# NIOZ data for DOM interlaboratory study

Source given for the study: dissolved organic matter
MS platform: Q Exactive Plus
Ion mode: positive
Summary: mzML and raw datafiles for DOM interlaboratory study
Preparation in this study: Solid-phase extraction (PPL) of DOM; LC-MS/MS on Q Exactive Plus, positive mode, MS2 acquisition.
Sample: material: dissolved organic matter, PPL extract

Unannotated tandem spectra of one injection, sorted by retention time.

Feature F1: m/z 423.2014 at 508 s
271.0978 73
271.1308 76
285.1484 82
303.1596 72
313.1436 93
331.1214 81
331.1527 90
345.1702 100
373.1657 77
391.1805 93

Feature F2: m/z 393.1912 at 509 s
241.1227 26
255.1382 27
273.1475 22
283.1328 23
301.1433 30
315.1594 32
333.1702 19
343.1536 19
361.1656 20
393.1893 100

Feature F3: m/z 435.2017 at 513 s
269.1179 57
283.1329 65
297.1484 63
311.1646 55
325.1439 75
343.1543 73
357.1698 62
375.1858 58
385.1617 54
403.1779 100

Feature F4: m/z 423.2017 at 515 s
229.1222 65
257.1187 67
271.1329 86
285.1482 74
299.1279 64
313.1435 94
331.1543 100
345.1697 72
373.1682 66
391.1792 100

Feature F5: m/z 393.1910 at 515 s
227.1078 17
241.1219 19
255.1379 22
273.1487 17
283.1327 20
301.1434 21
315.1592 25
333.1702 25
361.1650 26
393.1894 100

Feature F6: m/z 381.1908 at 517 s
201.0907 56
215.1069 64
229.1225 63
243.1389 60
271.1328 78
275.1274 53
289.1435 83
331.1535 53
349.1665 66
381.1896 100

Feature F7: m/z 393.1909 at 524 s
227.1071 20
241.1231 22
255.1382 23
273.1484 19
283.1327 20
301.1433 35
315.1590 23
333.1703 23
361.1643 26
393.1892 100

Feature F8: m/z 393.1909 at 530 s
227.1073 19
241.1225 18
255.1386 23
283.1329 19
301.1434 23
315.1593 30
329.1384 16
333.1702 23
361.1651 26
393.1891 100

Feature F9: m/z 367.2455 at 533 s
59.0500 4
173.0963 4
215.1071 6
229.1224 5
243.1016 4
247.1321 5
251.0471 8
257.1178 4
275.1273 7
367.2458 100

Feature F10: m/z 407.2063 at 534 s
241.1226 21
255.1382 17
269.1529 17
315.1591 22
329.1750 18
343.1537 16
347.1840 15
357.1692 16
375.1834 24
407.2050 100

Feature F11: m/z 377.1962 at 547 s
225.1276 19
257.1176 21
257.1533 25
267.1382 20
285.1485 28
299.1645 31
317.1751 26
327.1586 21
345.1695 33
377.1943 100

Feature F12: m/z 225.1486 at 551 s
95.0860 44
119.0858 51
133.1013 44
137.0962 63
147.1170 100
151.1119 45
165.1277 48
193.1227 62
207.1368 44
225.1473 65

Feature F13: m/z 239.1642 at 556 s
85.0653 24
119.0858 27
123.0807 31
147.1168 31
161.1326 48
165.1275 66
179.1430 62
189.1274 38
207.1380 100
239.1632 89

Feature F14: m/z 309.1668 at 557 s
81.0705 11
93.0704 11
95.0860 12
107.0859 12
109.0652 11
109.1015 11
123.0807 10
133.1013 10
277.2173 22
309.1689 100

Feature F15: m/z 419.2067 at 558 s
57.0707 11
71.0863 15
85.1016 10
121.1013 10
149.0235 12
327.1588 11
341.1752 10
359.1848 11
387.1804 12
419.2040 100

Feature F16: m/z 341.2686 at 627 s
67.0549 43
69.0705 100
71.0862 39
81.0705 56
93.0703 41
95.0860 45
99.0808 47
107.0860 43
121.1014 36
341.2652 51

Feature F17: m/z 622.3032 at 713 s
461.2228 4
462.2308 2
476.2439 13
534.2518 3
548.2664 8
562.2810 2
563.2883 100
622.3018 51

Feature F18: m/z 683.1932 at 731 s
508.1319 21
536.1273 51
564.1586 56
565.2854 13
596.1855 100
609.2735 16
623.1730 52
624.1788 45
624.2892 20
683.1901 58

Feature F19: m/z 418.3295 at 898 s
62.9124 2
86.8840 2
90.9771 3
105.8495 2
116.0667 2
303.3305 2
350.3401 10
372.3236 41
413.3481 3
418.3295 100

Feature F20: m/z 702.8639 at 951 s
89.0602 7
90.9770 38
133.0857 3
158.9641 49
226.9515 100
294.9389 5
362.9255 18
430.9142 7

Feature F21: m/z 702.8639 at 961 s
89.0601 3
90.9771 36
158.9642 47
226.9515 100
294.9392 8
362.9268 20
430.9132 6

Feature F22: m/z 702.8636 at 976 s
90.9771 42
158.9642 48
226.9515 100
294.9388 6
362.9264 22
430.9125 6

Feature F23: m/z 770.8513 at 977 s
70.0572 2
90.9770 33
158.9642 48
226.9515 100
294.9393 5
362.9265 26
430.9131 13

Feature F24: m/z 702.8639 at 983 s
89.0602 5
90.9771 41
133.0864 3
158.9642 45
226.9515 100
294.9398 6
362.9266 22
430.9135 5

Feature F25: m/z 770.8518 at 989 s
90.9771 33
158.9643 39
226.9516 100
294.9391 6
362.9266 23
430.9142 15

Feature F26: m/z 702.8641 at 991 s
89.0601 3
90.9771 43
133.0860 3
158.9642 52
226.9515 100
294.9388 6
362.9261 24
430.9124 7

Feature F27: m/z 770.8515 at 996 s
90.9771 34
158.9642 40
226.9516 100
294.9392 6
362.9265 27
430.9132 11

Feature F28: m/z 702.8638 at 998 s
69.9791 3
89.0603 2
90.9771 41
158.9642 49
226.9515 100
294.9395 6
362.9262 21
430.9135 6

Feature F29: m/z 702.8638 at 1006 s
89.0601 3
90.9771 38
158.9642 45
226.9514 100
294.9381 5
362.9263 20
430.9126 6

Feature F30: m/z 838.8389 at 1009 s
90.9771 24
158.9641 39
226.9515 100
294.9377 6
362.9264 32
430.9143 24
498.9044 3

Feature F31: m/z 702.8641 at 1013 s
89.0602 3
90.9771 37
158.9642 43
226.9515 100
294.9388 6
362.9264 21
430.9142 6
